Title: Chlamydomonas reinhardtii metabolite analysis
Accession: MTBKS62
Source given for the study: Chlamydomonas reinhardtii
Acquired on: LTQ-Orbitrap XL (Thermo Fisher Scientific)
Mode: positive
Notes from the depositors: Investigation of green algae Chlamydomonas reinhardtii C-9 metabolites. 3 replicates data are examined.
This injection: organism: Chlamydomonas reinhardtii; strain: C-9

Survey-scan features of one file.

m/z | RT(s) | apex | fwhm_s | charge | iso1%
278.923 | 998 | 5.3e4 | 31 | - | -
235.092 | 998 | 4.7e4 | 83 | - | -
498.901 | 998 | 4.5e4 | 25 | - | -
569.068 | 998 | 4.4e4 | 16 | - | -
436.879 | 998 | 3.9e4 | 31 | - | -
441.100 | 998 | 3.7e4 | 16 | - | -
900.384 | 998 | 3.4e4 | 36 | - | -
637.055 | 998 | 3.3e4 | 16 | - | -
455.075 | 998 | 3.2e4 | 16 | - | -
541.281 | 1002 | 1.6e5 | 89 | - | -
221.051 | 1002 | 6.8e4 | 16 | - | -
350.012 | 1002 | 6.5e4 | 19 | - | -
1346.406 | 1002 | 5.4e4 | 31 | - | -
415.197 | 1002 | 4.7e4 | 76 | - | -
326.814 | 1002 | 4.3e4 | 41 | 3 | 58
289.038 | 1002 | 3.7e4 | 16 | - | -
1191.665 | 1002 | 3.5e4 | 101 | - | -
514.875 | 1002 | 3.3e4 | 25 | - | -
381.802 | 1005 | 6.9e4 | 22 | 3 | 45
866.390 | 1005 | 4.9e4 | 43 | 2 | 99
1123.613 | 1005 | 3.2e4 | 75 | - | -
489.718 | 1005 | 3.1e4 | 35 | 2 | 82
362.926 | 1008 | 1.6e5 | 25 | - | -
245.012 | 1008 | 1.1e5 | 16 | - | -
430.914 | 1008 | 1.0e5 | 28 | - | -
276.119 | 1008 | 8.5e4 | 21 | - | -
312.999 | 1008 | 8.2e4 | 16 | - | -
368.892 | 1008 | 6.4e4 | 25 | - | -
192.999 | 1008 | 6.1e4 | 16 | - | -
380.987 | 1008 | 5.5e4 | 16 | - | -
541.615 | 1008 | 5.2e4 | 63 | - | -
296.983 | 1008 | 4.6e4 | 16 | - | -
352.063 | 1008 | 4.1e4 | 15 | - | -
547.935 | 1008 | 3.8e4 | 78 | - | -
541.174 | 1011 | 8.6e4 | 15 | - | -
191.066 | 1011 | 7.0e4 | 12 | - | -
538.174 | 1011 | 3.0e4 | 14 | - | -
218.114 | 1014 | 1.8e5 | 17 | - | -
427.122 | 1014 | 7.9e4 | 8 | - | -
640.266 | 1017 | 8.7e4 | 11 | 1 | 36
220.048 | 1017 | 8.5e4 | 28 | - | -
637.266 | 1017 | 3.8e4 | 10 | - | -
204.098 | 1017 | 3.2e4 | 22 | - | -
1113.210 | 1017 | 3.0e4 | 14 | - | -
1615.193 | 1019 | 1.1e5 | 33 | 1 | 27
311.130 | 1019 | 6.8e4 | 53 | - | -
1615.862 | 1019 | 6.0e4 | 28 | - | -
1614.190 | 1019 | 4.3e4 | 24 | 3 | 202
379.079 | 1019 | 3.7e4 | 53 | - | -
176.103 | 1019 | 3.4e4 | 22 | - | -
464.197 | 1022 | 1.6e5 | 15 | 1 | 15
1615.527 | 1022 | 9.2e4 | 36 | 1 | 17
343.080 | 1022 | 7.4e4 | 56 | - | -
413.266 | 1022 | 6.5e4 | 60 | - | -
736.478 | 1022 | 5.5e4 | 60 | - | -
258.131 | 1022 | 5.3e4 | 39 | - | -
348.140 | 1022 | 5.0e4 | 24 | - | -
827.350 | 1022 | 4.5e4 | 15 | 1 | 45
304.114 | 1022 | 4.3e4 | 21 | - | -
1404.435 | 1022 | 3.0e4 | 56 | - | -
981.473 | 1024 | 8.4e4 | 19 | 2 | 95
810.378 | 1024 | 3.7e4 | 89 | - | -
297.074 | 1027 | 9.4e4 | 51 | - | -
190.056 | 1027 | 9.1e4 | 53 | 1 | 10
1397.443 | 1027 | 5.7e4 | 34 | - | -
273.123 | 1027 | 5.5e4 | 56 | - | -
1390.450 | 1027 | 5.4e4 | 46 | - | -
1397.777 | 1027 | 3.9e4 | 48 | - | -
1390.784 | 1027 | 3.7e4 | 34 | - | -
1123.738 | 1027 | 3.4e4 | 59 | - | -
238.045 | 1029 | 1.9e5 | 16 | - | -
206.034 | 1029 | 1.8e5 | 56 | - | -
198.053 | 1029 | 1.5e5 | 16 | - | -
423.137 | 1029 | 1.2e5 | 38 | 1 | 15
471.191 | 1029 | 1.2e5 | 60 | 1 | 22
1619.823 | 1029 | 1.1e5 | 123 | 1 | 87
1422.812 | 1029 | 7.1e4 | 38 | 3 | 128
1382.120 | 1029 | 4.1e4 | 70 | 3 | 243
286.015 | 1029 | 3.5e4 | 97 | - | -
1115.053 | 1033 | 7.7e4 | 64 | 1 | 41
1127.690 | 1033 | 7.7e4 | 458 | - | -
917.943 | 1033 | 7.3e4 | 16 | 2 | 105
1383.457 | 1033 | 7.1e4 | 85 | - | -
1356.743 | 1033 | 4.8e4 | 36 | - | -
260.027 | 1033 | 4.5e4 | 16 | - | -
431.119 | 1033 | 3.5e4 | 11 | - | -
1424.150 | 1033 | 3.1e4 | 48 | - | -
485.174 | 1033 | 3.1e4 | 13 | - | -
597.167 | 1033 | 3.1e4 | 16 | - | -
1383.123 | 1035 | 9.1e4 | 52 | 1 | 28
1110.666 | 1035 | 5.4e4 | 459 | - | -
1404.770 | 1035 | 3.8e4 | 36 | - | -
879.449 | 1035 | 3.4e4 | 72 | 1 | 44
304.069 | 1035 | 3.1e4 | 38 | - | -
920.441 | 1035 | 3.1e4 | 33 | - | -
163.071 | 1038 | 1.3e5 | 33 | - | -
243.155 | 1038 | 1.1e5 | 51 | - | -
341.132 | 1038 | 1.1e5 | 51 | - | -
296.066 | 1038 | 6.7e4 | 56 | - | -
503.185 | 1038 | 6.0e4 | 48 | - | -
395.051 | 1038 | 5.2e4 | 53 | - | -
1423.815 | 1038 | 5.0e4 | 41 | - | -
601.162 | 1038 | 3.6e4 | 43 | - | -
341.122 | 1040 | 8.9e4 | 61 | - | -
327.107 | 1040 | 8.7e4 | 51 | - | -
1357.412 | 1040 | 6.0e4 | 27 | - | -
1382.788 | 1043 | 1.3e5 | 70 | - | -
469.144 | 1043 | 1.1e5 | 36 | 1 | 17
248.088 | 1043 | 5.0e4 | 22 | - | -
369.161 | 1043 | 4.7e4 | 20 | - | -
1405.104 | 1043 | 3.5e4 | 28 | - | -
1081.220 | 1045 | 7.0e4 | 66 | - | -
1357.077 | 1045 | 6.0e4 | 48 | 1 | 46
1397.109 | 1045 | 3.3e4 | 36 | - | -
1080.886 | 1050 | 9.8e4 | 126 | - | -
1114.552 | 1050 | 6.7e4 | 67 | - | -
248.124 | 1050 | 4.3e4 | 37 | - | -
349.074 | 1050 | 3.8e4 | 33 | - | -
249.072 | 1055 | 2.9e4 | 32 | - | -
463.167 | 1058 | 4.4e4 | 25 | - | -
266.123 | 1060 | 7.2e4 | 20 | - | -
1115.555 | 1060 | 6.5e4 | 64 | - | -
1080.218 | 1060 | 6.4e4 | 82 | 3 | 186
1081.554 | 1063 | 4.1e4 | 83 | - | -
1383.791 | 1063 | 3.9e4 | 67 | - | -
1109.662 | 1068 | 8.8e4 | 167 | - | -
1123.604 | 1068 | 2.9e4 | 54 | - | -
262.103 | 1070 | 7.8e4 | 32 | - | -
1123.621 | 1072 | 4.3e4 | 76 | - | -
1191.666 | 1072 | 3.5e4 | 98 | - | -
176.092 | 1075 | 9.2e4 | 92 | - | -
204.098 | 1078 | 5.5e4 | 31 | - | -
482.710 | 1078 | 5.3e4 | 36 | - | -
190.082 | 1078 | 5.1e4 | 31 | - | -
412.121 | 1078 | 3.1e4 | 25 | - | -
235.185 | 1080 | 7.8e4 | 41 | 1 | 19
235.175 | 1080 | 7.8e4 | 59 | - | -
810.377 | 1080 | 5.1e4 | 117 | - | -
376.028 | 1080 | 3.0e4 | 104 | - | -
189.087 | 1084 | 9.1e4 | 29 | - | -
251.061 | 1084 | 5.1e4 | 26 | - | -
248.088 | 1084 | 4.6e4 | 22 | - | -
368.892 | 1084 | 4.3e4 | 69 | - | -
322.142 | 1084 | 3.7e4 | 37 | 3 | 52
276.119 | 1084 | 3.5e4 | 26 | - | -
483.212 | 1087 | 3.0e4 | 34 | - | -
822.909 | 1090 | 1.1e5 | 529 | - | -
300.905 | 1090 | 6.6e4 | 63 | - | -
378.900 | 1090 | 3.2e4 | 65 | - | -
338.075 | 1090 | 3.0e4 | 31 | - | -
294.939 | 1093 | 1.6e5 | 68 | - | -
362.926 | 1093 | 1.5e5 | 65 | - | -
430.914 | 1093 | 1.1e5 | 64 | - | -
164.930 | 1093 | 9.8e4 | 77 | - | -
242.925 | 1093 | 9.5e4 | 64 | - | -
232.917 | 1093 | 6.6e4 | 68 | - | -
415.196 | 1093 | 6.3e4 | 43 | - | -
210.935 | 1093 | 6.1e4 | 66 | - | -
310.913 | 1093 | 4.3e4 | 73 | - | -
900.886 | 1093 | 3.9e4 | 65 | - | -
278.923 | 1093 | 3.5e4 | 58 | - | -
313.029 | 1096 | 3.9e4 | 53 | - | -
273.037 | 1096 | 3.9e4 | 54 | - | -
699.250 | 1096 | 3.3e4 | 62 | - | -
372.470 | 1096 | 3.1e4 | 28 | 3 | 66
521.172 | 1096 | 3.0e4 | 22 | - | -
219.097 | 1099 | 3.2e4 | 22 | - | -
278.098 | 1099 | 3.0e4 | 25 | - | -
234.108 | 1102 | 9.2e4 | 25 | - | -
338.132 | 1102 | 3.3e4 | 28 | - | -
490.726 | 1106 | 7.5e4 | 41 | 2 | 46
498.901 | 1106 | 4.5e4 | 75 | - | -
900.384 | 1106 | 4.2e4 | 72 | - | -
587.229 | 1109 | 1.5e5 | 16 | 1 | 20
327.486 | 1109 | 1.3e5 | 41 | 3 | 54
527.158 | 1109 | 7.7e4 | 19 | - | -
221.077 | 1109 | 7.5e4 | 28 | - | -
565.191 | 1112 | 4.8e4 | 32 | 2 | 68
1087.490 | 1115 | 6.5e4 | 25 | 1 | 44
272.191 | 1115 | 4.7e4 | 489 | - | -
358.161 | 1115 | 4.6e4 | 22 | - | -
386.047 | 1118 | 1.6e5 | 49 | 1 | 10
550.118 | 1118 | 5.7e4 | 19 | - | -
174.938 | 1118 | 3.9e4 | 73 | - | -
264.108 | 1118 | 3.8e4 | 28 | - | -
409.084 | 1118 | 3.0e4 | 19 | - | -
164.008 | 1118 | 2.9e4 | 28 | - | -
866.390 | 1121 | 5.8e4 | 160 | 2 | 84
408.029 | 1121 | 5.2e4 | 41 | - | -
572.100 | 1121 | 3.3e4 | 13 | - | -
810.381 | 1125 | 4.5e4 | 35 | 2 | 85
235.176 | 1128 | 6.4e4 | 108 | - | -
262.103 | 1128 | 6.2e4 | 22 | - | -
810.943 | 1128 | 4.5e4 | 102 | 2 | 57
248.088 | 1128 | 4.4e4 | 28 | - | -
365.105 | 1128 | 3.8e4 | 16 | - | -
376.047 | 1128 | 3.0e4 | 80 | - | -
440.976 | 1131 | 4.3e4 | 42 | - | -
402.978 | 1131 | 3.2e4 | 51 | - | -
951.421 | 1131 | 3.2e4 | 68 | 2 | 107
833.900 | 1131 | 3.0e4 | 80 | - | -
234.108 | 1134 | 1.2e5 | 21 | - | -
372.988 | 1134 | 8.4e4 | 72 | - | -
278.063 | 1134 | 5.3e4 | 74 | - | -
795.889 | 1134 | 4.4e4 | 30 | 2 | 85
480.112 | 1134 | 3.1e4 | 33 | - | -
377.811 | 1134 | 3.1e4 | 23 | - | -
538.234 | 1137 | 3.7e4 | 15 | - | -
434.187 | 1140 | 1.8e5 | 15 | 1 | 15
569.320 | 1140 | 9.4e4 | 32 | 2 | 52
255.107 | 1140 | 8.6e4 | 15 | - | -
507.130 | 1140 | 6.6e4 | 15 | - | -
700.393 | 1140 | 4.9e4 | 30 | 2 | 76
1202.517 | 1140 | 3.8e4 | 17 | 1 | 44
575.117 | 1140 | 3.4e4 | 12 | - | -
869.310 | 1140 | 3.1e4 | 61 | - | -
225.016 | 1143 | 1.1e5 | 58 | - | -
587.229 | 1143 | 6.0e4 | 17 | - | -
527.158 | 1143 | 5.5e4 | 17 | - | -
764.224 | 1143 | 3.7e4 | 15 | - | -
414.016 | 1143 | 3.0e4 | 39 | - | -
608.100 | 1146 | 1.6e5 | 28 | 1 | 20
940.430 | 1146 | 7.9e4 | 71 | 2 | 91
348.087 | 1146 | 3.3e4 | 42 | - | -
630.082 | 1148 | 1.9e5 | 31 | 1 | 20
739.097 | 1148 | 1.6e5 | 28 | 1 | 18
229.141 | 1148 | 1.4e5 | 577 | - | -
956.344 | 1148 | 1.2e5 | 33 | 1 | 43
528.009 | 1148 | 1.1e5 | 39 | 1 | 13
652.064 | 1148 | 9.3e4 | 34 | 1 | 17
348.080 | 1148 | 8.9e4 | 39 | - | -
348.083 | 1148 | 8.5e4 | 42 | - | -
348.061 | 1148 | 8.4e4 | 39 | - | -
994.937 | 1148 | 7.1e4 | 30 | 2 | 89
386.026 | 1148 | 7.0e4 | 30 | - | -
490.011 | 1148 | 6.8e4 | 42 | - | -
408.008 | 1148 | 6.1e4 | 39 | - | -
222.012 | 1148 | 5.6e4 | 33 | - | -
234.539 | 1148 | 4.4e4 | 27 | - | -
711.128 | 1148 | 4.3e4 | 34 | 1 | 30
955.164 | 1148 | 4.3e4 | 25 | - | -
977.146 | 1148 | 3.7e4 | 22 | - | -
617.978 | 1148 | 3.7e4 | 39 | - | -
475.996 | 1148 | 3.2e4 | 33 | - | -
214.026 | 1148 | 3.1e4 | 22 | - | -
741.254 | 1148 | 3.0e4 | 16 | - | -
275.135 | 1151 | 1.9e5 | 22 | - | -
761.079 | 1151 | 1.0e5 | 19 | 1 | 18
1042.197 | 1151 | 8.3e4 | 16 | 1 | 33
1005.929 | 1151 | 6.1e4 | 30 | 2 | 77
549.991 | 1151 | 5.8e4 | 46 | - | -
511.993 | 1151 | 5.4e4 | 39 | - | -
674.046 | 1151 | 5.0e4 | 34 | - | -
1064.179 | 1151 | 4.7e4 | 19 | 1 | 44
482.003 | 1151 | 4.1e4 | 33 | - | -
719.272 | 1151 | 3.6e4 | 16 | - | -
299.183 | 1151 | 3.4e4 | 606 | - | -
829.067 | 1151 | 3.2e4 | 30 | - | -
348.091 | 1154 | 4.8e4 | 27 | - | -
348.051 | 1154 | 4.5e4 | 30 | - | -
348.039 | 1154 | 3.2e4 | 22 | - | -
1086.161 | 1154 | 3.0e4 | 16 | - | -
348.058 | 1156 | 7.6e4 | 34 | - | -
846.435 | 1156 | 3.6e4 | 40 | - | -
348.046 | 1156 | 3.4e4 | 25 | - | -
348.054 | 1156 | 3.0e4 | 33 | - | -
682.127 | 1159 | 6.9e4 | 22 | - | -
733.287 | 1159 | 4.0e4 | 19 | - | -
755.269 | 1159 | 3.9e4 | 16 | - | -
704.109 | 1159 | 3.5e4 | 23 | - | -
437.250 | 1162 | 3.6e4 | 33 | - | -
377.142 | 1165 | 1.5e5 | 64 | 3 | 71
175.071 | 1165 | 1.1e5 | 20 | - | -
237.046 | 1165 | 5.5e4 | 20 | - | -
234.998 | 1165 | 3.6e4 | 26 | - | -
173.056 | 1165 | 3.6e4 | 22 | - | -
348.049 | 1165 | 3.3e4 | 33 | - | -
425.033 | 1165 | 3.1e4 | 28 | - | -
357.046 | 1168 | 1.1e5 | 28 | 1 | 13
359.210 | 1168 | 5.6e4 | 26 | 2 | 30
335.073 | 1170 | 1.3e5 | 15 | - | -
224.029 | 1173 | 1.1e5 | 24 | - | -
357.055 | 1173 | 8.1e4 | 15 | - | -
362.130 | 1173 | 5.4e4 | 18 | - | -
490.258 | 1173 | 5.0e4 | 58 | 2 | 56
549.111 | 1173 | 3.7e4 | 21 | - | -
541.949 | 1173 | 3.0e4 | 101 | - | -
565.209 | 1176 | 1.9e5 | 43 | 2 | 53
234.108 | 1176 | 1.7e5 | 21 | - | -
246.011 | 1176 | 3.8e4 | 21 | - | -
534.936 | 1176 | 3.6e4 | 40 | - | -
1294.667 | 1176 | 3.3e4 | 21 | - | -
831.291 | 1179 | 4.2e4 | 24 | - | -
1396.411 | 1183 | 5.1e4 | 45 | - | -
242.075 | 1183 | 3.2e4 | 15 | - | -
282.118 | 1185 | 3.2e4 | 16 | - | -
332.145 | 1189 | 1.0e5 | 22 | 1 | 17
299.082 | 1189 | 4.4e4 | 19 | - | -
612.074 | 1189 | 4.3e4 | 19 | - | -
201.147 | 1189 | 3.5e4 | 62 | - | -
261.119 | 1192 | 7.1e4 | 19 | - | -
298.097 | 1192 | 3.9e4 | 28 | - | -
779.885 | 1192 | 3.6e4 | 26 | 2 | 66
376.047 | 1192 | 3.5e4 | 47 | - | -
346.041 | 1195 | 9.8e4 | 26 | - | -
1396.746 | 1195 | 5.9e4 | 39 | - | -
235.174 | 1195 | 5.3e4 | 44 | - | -
1397.413 | 1195 | 3.8e4 | 39 | - | -
291.130 | 1195 | 3.0e4 | 26 | - | -
1047.811 | 1199 | 1.2e5 | 45 | 2 | 68
1047.560 | 1199 | 9.7e4 | 49 | 2 | 117
1397.079 | 1199 | 5.8e4 | 23 | - | -
403.244 | 1199 | 5.7e4 | 26 | 2 | 44
444.273 | 1199 | 4.0e4 | 29 | 2 | 43
322.814 | 1202 | 1.5e5 | 39 | 3 | 58
483.718 | 1202 | 1.1e5 | 49 | 2 | 48
294.118 | 1202 | 5.6e4 | 20 | - | -
810.382 | 1202 | 4.9e4 | 106 | 2 | 101
1047.309 | 1205 | 4.8e4 | 39 | - | -
635.309 | 1205 | 3.3e4 | 26 | 2 | 59
973.995 | 1205 | 3.0e4 | 29 | 2 | 126
362.086 | 1208 | 1.3e5 | 26 | - | -
235.185 | 1208 | 8.9e4 | 32 | - | -
703.227 | 1208 | 7.5e4 | 16 | - | -
235.175 | 1208 | 7.4e4 | 82 | - | -
810.440 | 1208 | 7.3e4 | 35 | 2 | 86
235.186 | 1208 | 6.0e4 | 73 | - | -
378.043 | 1208 | 5.3e4 | 55 | - | -
681.245 | 1208 | 4.8e4 | 13 | - | -
204.102 | 1208 | 4.7e4 | 16 | - | -
1123.720 | 1208 | 4.3e4 | 109 | 1 | 68
1123.625 | 1208 | 3.9e4 | 99 | 1 | 70
609.300 | 1208 | 3.4e4 | 82 | - | -
307.080 | 1208 | 3.2e4 | 23 | - | -
609.259 | 1208 | 3.1e4 | 79 | - | -
376.028 | 1208 | 3.0e4 | 79 | - | -
215.655 | 1212 | 5.7e4 | 23 | - | -
522.296 | 1212 | 4.3e4 | 20 | - | -
272.065 | 1215 | 1.6e5 | 37 | 2 | 18
852.240 | 1215 | 8.9e4 | 37 | 1 | 33
343.123 | 1215 | 5.8e4 | 33 | - | -
787.188 | 1215 | 5.6e4 | 37 | - | -
765.206 | 1215 | 5.5e4 | 33 | - | -
799.108 | 1215 | 4.8e4 | 37 | - | -
874.221 | 1215 | 4.6e4 | 33 | 1 | 38
627.254 | 1215 | 4.2e4 | 33 | - | -
558.088 | 1215 | 3.7e4 | 33 | - | -
530.166 | 1215 | 3.2e4 | 30 | - | -
1027.376 | 1215 | 3.1e4 | 27 | - | -
809.170 | 1215 | 3.1e4 | 33 | - | -
663.133 | 1218 | 1.9e5 | 40 | - | -
471.208 | 1218 | 1.8e5 | 23 | 1 | 18
220.093 | 1218 | 1.3e5 | 20 | - | -
527.171 | 1218 | 4.4e4 | 33 | - | -
303.145 | 1225 | 8.5e4 | 30 | - | -
730.167 | 1225 | 4.5e4 | 76 | - | -
235.188 | 1225 | 4.3e4 | 20 | - | -
191.626 | 1225 | 3.1e4 | 40 | - | -
309.131 | 1228 | 6.5e4 | 472 | - | -
585.117 | 1228 | 4.1e4 | 40 | - | -
378.080 | 1228 | 3.9e4 | 27 | - | -
603.153 | 1232 | 1.9e5 | 33 | 1 | 21
300.565 | 1232 | 1.6e5 | 20 | 2 | 21
506.180 | 1232 | 1.1e5 | 33 | 1 | 18
1113.450 | 1232 | 9.8e4 | 33 | 1 | 62
1026.372 | 1232 | 9.4e4 | 20 | - | -
543.132 | 1232 | 9.4e4 | 33 | 1 | 23
264.076 | 1232 | 8.4e4 | 37 | - | -
292.578 | 1232 | 8.3e4 | 17 | - | -
647.117 | 1232 | 7.8e4 | 40 | 1 | 26
1535.497 | 1232 | 7.5e4 | 13 | 1 | 61
1073.491 | 1232 | 6.3e4 | 37 | 2 | 105
1053.309 | 1232 | 4.7e4 | 30 | - | -
1314.585 | 1232 | 4.4e4 | 27 | 2 | 118
187.144 | 1232 | 4.3e4 | 53 | - | -
524.150 | 1232 | 4.3e4 | 27 | - | -
605.101 | 1232 | 4.1e4 | 23 | - | -
664.136 | 1232 | 3.7e4 | 37 | - | -
611.119 | 1232 | 3.6e4 | 33 | - | -
867.095 | 1232 | 3.6e4 | 37 | - | -
1099.315 | 1232 | 3.4e4 | 13 | - | -
589.129 | 1232 | 3.3e4 | 30 | - | -
192.087 | 1235 | 1.9e5 | 27 | - | -
615.306 | 1235 | 1.1e5 | 30 | 2 | 57
731.121 | 1235 | 8.8e4 | 40 | - | -
532.136 | 1235 | 6.3e4 | 17 | - | -
751.273 | 1235 | 4.1e4 | 13 | - | -
1167.303 | 1235 | 4.0e4 | 23 | - | -
738.224 | 1235 | 3.9e4 | 13 | - | -
150.076 | 1238 | 7.8e4 | 189 | - | -
269.086 | 1238 | 4.9e4 | 17 | - | -
1094.327 | 1242 | 1.2e5 | 43 | - | -
1094.076 | 1242 | 9.3e4 | 36 | 1 | 40
1459.101 | 1242 | 3.3e4 | 27 | - | -
235.168 | 1242 | 3.1e4 | 20 | - | -
1094.828 | 1245 | 7.3e4 | 49 | - | -
588.306 | 1245 | 4.6e4 | 30 | 2 | 47
1093.825 | 1245 | 4.5e4 | 30 | - | -
548.603 | 1245 | 3.9e4 | 71 | 3 | 50
316.165 | 1245 | 3.4e4 | 34 | - | -
